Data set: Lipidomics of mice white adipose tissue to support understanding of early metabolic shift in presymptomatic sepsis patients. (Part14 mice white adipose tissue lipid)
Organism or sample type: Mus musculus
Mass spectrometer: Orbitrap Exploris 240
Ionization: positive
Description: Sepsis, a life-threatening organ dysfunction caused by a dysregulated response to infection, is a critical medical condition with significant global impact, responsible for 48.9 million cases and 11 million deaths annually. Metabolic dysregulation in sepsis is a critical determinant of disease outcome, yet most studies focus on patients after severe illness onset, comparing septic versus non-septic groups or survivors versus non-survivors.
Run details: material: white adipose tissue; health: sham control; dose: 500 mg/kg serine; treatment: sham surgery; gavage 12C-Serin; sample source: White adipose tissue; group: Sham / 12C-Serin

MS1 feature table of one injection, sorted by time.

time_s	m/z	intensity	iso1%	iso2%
577	730.537	2.1e5	-	-
577	759.570	1.5e5	-	-
577	958.278	1.3e5	-	-
578	202.078	1.3e6	12	-
578	982.312	5.9e5	-	-
578	802.162	2.3e5	-	-
578	915.116	2.1e5	80	-
578	931.202	1.8e5	80	-
578	947.180	1.8e5	89	84
578	1102.265	1.4e5	-	-
578	232.928	1.4e5	-	-
579	892.213	3.8e5	-	-
579	801.161	2.8e5	-	-
579	850.307	2.7e5	-	-
579	900.184	2.0e5	-	-
579	969.298	1.9e5	86	-
579	731.541	1.8e5	-	-
579	782.567	1.7e5	-	-
579	558.422	1.4e5	-	-
579	954.282	5.9e5	75	81
579	690.264	2.6e5	-	-
579	620.525	1.8e5	-	-
579	931.250	1.5e5	-	-
579	587.366	1.4e5	-	-
580	922.218	9.1e5	86	71
580	983.313	4.9e5	-	-
580	1045.204	3.3e5	-	-
581	899.184	4.7e5	-	-
581	1000.268	3.0e5	94	93
581	936.306	1.4e5	72	74
582	1044.203	2.8e5	-	-
582	1003.263	1.5e5	-	-
583	632.525	1.6e5	-	-
583	1028.173	1.3e5	94	80
585	658.541	2.1e5	53	-
587	540.526	1.3e5	-	-
588	520.509	1.1e6	39	8
589	560.502	5.4e5	38	7
589	611.609	5.4e5	42	10
589	538.520	1.5e6	38	-
